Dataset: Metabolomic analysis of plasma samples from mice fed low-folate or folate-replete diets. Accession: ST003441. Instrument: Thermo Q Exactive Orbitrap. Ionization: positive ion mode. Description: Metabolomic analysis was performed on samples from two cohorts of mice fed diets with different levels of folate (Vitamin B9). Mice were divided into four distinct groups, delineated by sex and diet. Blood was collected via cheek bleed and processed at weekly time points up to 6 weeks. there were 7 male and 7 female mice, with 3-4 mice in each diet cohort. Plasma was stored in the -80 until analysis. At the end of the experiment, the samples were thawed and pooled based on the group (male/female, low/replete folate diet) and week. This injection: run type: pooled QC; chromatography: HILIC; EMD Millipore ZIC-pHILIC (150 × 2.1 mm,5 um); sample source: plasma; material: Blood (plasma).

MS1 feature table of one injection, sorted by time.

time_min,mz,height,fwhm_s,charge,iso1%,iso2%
2.15,480.278,3.1e5,7,-,-,-
2.15,135.120,2.4e5,5,-,-,-
2.15,113.071,1.7e5,23,-,-,-
2.15,191.160,1.7e5,8,-,-,-
2.15,173.117,1.7e5,25,-,-,-
2.15,836.544,1.7e5,22,-,-,-
2.15,227.128,1.3e5,6,-,-,-
2.15,271.166,1.3e5,19,-,-,-
2.17,135.142,5.2e5,8,-,-,-
2.17,314.233,4.4e5,7,-,-,-
2.17,107.070,4.4e5,9,-,-,-
2.17,251.085,3.8e5,9,-,-,-
2.17,197.129,2.8e5,12,-,-,-
2.17,593.334,2.7e5,9,-,-,-
2.17,185.117,2.2e5,8,-,-,-
2.17,219.174,2.0e5,35,-,-,-
2.17,137.096,1.8e5,33,-,-,-
2.17,131.086,1.7e5,12,-,-,-
2.18,265.164,6.2e5,6,-,-,-
2.18,380.255,5.0e5,7,-,-,-
2.18,111.117,3.5e5,6,-,-,-
2.18,315.264,3.5e5,6,-,-,-
2.18,223.052,3.2e5,18,-,-,-
2.18,452.240,3.0e5,6,-,-,-
2.18,240.159,2.9e5,6,-,-,-
2.18,267.134,2.9e5,7,-,-,-
2.18,106.086,2.9e5,9,-,-,-
2.18,231.143,2.8e5,16,-,-,-
2.18,167.107,2.8e5,13,-,-,-
2.18,214.144,2.6e5,8,-,-,-
2.18,202.144,2.5e5,9,-,-,-
2.18,123.117,2.5e5,35,-,-,-
2.18,373.233,2.0e5,5,-,-,-
2.18,95.085,1.9e5,17,-,-,-
2.18,258.170,1.8e5,7,-,-,-
2.18,228.159,1.7e5,8,-,-,-
2.20,152.143,6.1e5,4,-,-,-
2.20,310.201,5.3e5,6,-,-,-
2.20,170.154,5.1e5,6,-,-,-
2.20,158.081,4.7e5,11,-,-,-
2.20,174.113,4.6e5,30,-,-,-
2.20,288.217,4.6e5,5,-,-,-
2.20,200.092,4.6e5,12,-,-,-
2.20,168.138,4.5e5,7,-,-,-
2.20,341.243,4.3e5,5,-,-,-
2.20,116.071,3.9e5,7,-,-,-
2.20,274.183,3.8e5,6,-,-,-
2.20,153.127,3.6e5,27,-,-,-
2.20,168.066,3.4e5,9,-,-,-
2.20,98.071,3.2e5,5,-,-,-
2.20,286.201,3.1e5,5,-,-,-
2.20,135.117,3.0e5,9,-,-,-
2.20,209.117,2.9e5,14,-,-,-
2.20,133.101,2.9e5,8,-,-,-
2.20,140.082,2.8e5,5,-,-,-
2.20,160.133,2.8e5,13,-,-,-
2.20,426.321,2.5e5,5,-,-,-
2.20,174.149,2.4e5,7,-,-,-
2.20,245.138,2.3e5,8,-,-,-
2.20,242.139,2.2e5,6,-,-,-
2.20,186.113,2.1e5,17,-,-,-
2.20,101.071,1.9e5,14,-,-,-
2.20,181.122,1.9e5,15,-,-,-
2.20,81.070,1.8e5,6,-,-,-
2.20,260.149,1.8e5,7,-,-,-
2.20,180.102,1.7e5,19,-,-,-
2.20,911.976,1.7e5,7,-,-,-
2.20,190.098,1.5e5,22,-,-,-
2.20,169.086,1.5e5,29,-,-,-
2.20,227.139,1.3e5,24,-,-,-
2.22,189.113,6.0e5,15,-,-,-
2.22,172.097,4.6e5,23,-,-,-
2.22,176.092,4.1e5,11,-,-,-
2.22,84.044,3.6e5,9,-,-,-
2.22,242.175,3.3e5,5,-,-,-
2.22,196.133,3.1e5,5,-,-,-
2.22,151.112,2.5e5,11,-,-,-
2.22,213.113,2.4e5,17,-,-,-
2.22,86.951,2.3e5,9,-,-,-
2.22,184.069,1.4e5,11,-,-,-
2.22,834.426,1.3e5,11,-,-,-
2.24,384.221,1.9e5,202,-,-,-
2.24,162.091,1.6e5,13,-,-,-
2.24,168.102,1.4e5,23,-,-,-
2.24,182.085,1.1e5,15,-,-,-
2.26,212.149,2.8e5,11,-,-,-
2.26,394.189,2.0e5,7,-,-,-
2.28,208.097,4.2e5,17,-,-,-
2.28,248.170,4.2e5,23,-,-,-
2.28,142.123,3.3e5,19,-,-,-
2.28,212.014,2.1e5,31,-,-,-
2.28,184.061,1.2e5,10,-,-,-
2.30,120.081,5.8e5,23,-,-,-
2.30,212.106,4.0e5,39,-,-,-
2.30,166.086,3.9e5,24,-,-,-
2.30,279.134,3.2e5,31,-,-,-
2.30,179.044,1.3e5,11,-,-,-
2.30,280.163,8.9e4,39,-,-,-
2.32,212.087,4.5e5,36,-,-,-
2.32,177.047,4.0e5,19,-,-,-
2.32,126.103,2.9e5,79,-,-,-
2.32,212.176,2.1e5,25,-,-,-
2.32,242.094,1.1e5,10,-,-,-
2.32,788.671,9.5e4,37,-,-,-
2.32,213.160,9.1e4,13,-,-,-
2.32,190.086,7.1e4,8,-,-,-
2.34,369.351,5.6e5,101,1,38,-
2.34,205.042,2.8e5,21,-,-,-
2.34,176.128,2.6e5,15,-,-,-
2.36,243.079,4.1e5,17,-,-,-
2.36,223.107,3.4e5,23,-,-,-
2.36,227.128,7.7e4,19,-,-,-
2.38,260.186,4.1e5,33,-,-,-
2.38,212.109,1.6e5,14,-,-,-
2.38,166.123,1.3e5,54,-,-,-
2.38,271.238,7.1e4,18,-,-,-
2.40,187.144,1.8e5,18,-,-,-
2.40,251.150,1.7e5,18,-,-,-
2.40,281.222,1.6e5,20,-,-,-
2.40,212.011,1.5e5,19,-,-,-
2.40,139.087,9.3e4,108,-,-,-
2.40,165.102,9.3e4,232,-,-,-
2.40,242.085,9.0e4,11,-,-,-
2.40,97.065,8.4e4,35,-,-,-
2.42,816.642,1.1e5,12,-,-,-
2.42,169.122,8.7e4,7,-,-,-
2.42,86.096,8.3e4,38,-,-,-
2.42,731.605,7.1e4,21,-,-,-
2.44,128.107,2.0e5,32,-,-,-
2.44,138.128,1.9e5,35,-,-,-
2.44,91.075,1.0e5,59,-,-,-
2.44,212.077,9.2e4,13,-,-,-
2.44,84.620,8.2e4,31,-,-,-
2.46,212.033,8.7e4,31,-,-,-
2.46,434.039,8.5e4,17,-,-,-
2.48,146.118,1.5e5,17,-,-,-
2.48,232.154,1.0e5,42,-,-,-
2.48,198.053,6.5e4,10,-,-,-
2.48,224.041,5.9e4,14,-,-,-
2.50,134.027,2.0e5,24,-,-,-
2.50,212.082,1.7e5,25,-,-,-
2.50,187.108,8.2e4,15,-,-,-
2.50,283.165,7.7e4,87,-,-,-
2.50,177.055,7.2e4,37,-,-,-
2.50,204.123,7.1e4,12,-,-,-
2.50,130.032,6.1e4,8,-,-,-
2.50,138.055,6.0e4,11,-,-,-
2.52,181.026,5.4e5,14,-,-,-
2.52,176.038,3.0e5,25,-,-,-
2.52,252.079,1.8e5,29,-,-,-
2.52,219.195,1.3e5,46,-,-,-
2.52,152.071,1.1e5,90,-,-,-
2.52,155.082,9.7e4,10,-,-,-
2.52,816.701,8.0e4,18,-,-,-
2.52,267.207,8.0e4,12,-,-,-
2.52,192.131,6.9e4,11,-,-,-
2.52,796.583,6.2e4,11,-,-,-
2.52,452.322,6.2e4,13,-,-,-
2.54,169.097,4.8e5,16,-,-,-
2.54,138.091,4.6e5,16,-,-,-
2.54,90.066,1.0e5,17,-,-,-
2.54,690.617,9.9e4,56,-,-,-
2.54,147.102,7.2e4,7,-,-,-
2.54,702.561,5.9e4,17,-,-,-
2.56,84.508,1.7e5,7,-,-,-
2.56,175.090,1.2e5,37,-,-,-
2.56,205.090,1.1e5,32,-,-,-
2.56,116.017,9.2e4,44,-,-,-
2.58,168.123,3.8e5,17,-,-,-
2.58,126.074,2.5e5,59,-,-,-
2.58,255.065,1.9e5,16,-,-,-
2.58,176.071,1.1e5,26,-,-,-
2.58,98.060,7.1e4,13,-,-,-
2.58,129.091,6.7e4,11,-,-,-
2.60,874.784,2.7e5,161,-,-,-
2.60,902.814,1.5e5,35,-,-,-
2.60,827.748,1.3e5,8,-,-,-
2.60,84.396,1.2e5,18,-,-,-
2.62,86.951,9.3e4,31,-,-,-
2.62,585.270,8.2e4,10,-,-,-
2.62,119.090,6.6e4,16,-,-,-
2.64,251.037,1.7e5,12,-,-,-
2.64,244.191,1.6e5,22,-,-,-
2.64,757.555,9.4e4,25,-,-,-
2.64,183.113,9.2e4,38,-,-,-
2.64,538.387,7.6e4,13,-,-,-
2.64,89.618,6.3e4,10,-,-,-
2.64,179.107,6.1e4,10,-,-,-
2.66,76.039,2.8e5,30,-,-,-
2.66,91.054,2.3e5,34,-,-,-
2.66,135.107,1.6e5,29,-,-,-
2.66,123.080,9.1e4,46,-,-,-
2.66,187.097,8.4e4,36,-,-,-
2.66,200.165,8.4e4,38,-,-,-
2.66,124.039,7.7e4,11,-,-,-
2.66,132.066,7.4e4,5,-,-,-
2.66,388.254,6.9e4,10,-,-,-
2.68,156.102,1.7e5,29,-,-,-
2.68,84.508,1.6e5,5,-,-,-
2.68,181.072,1.6e5,16,-,-,-
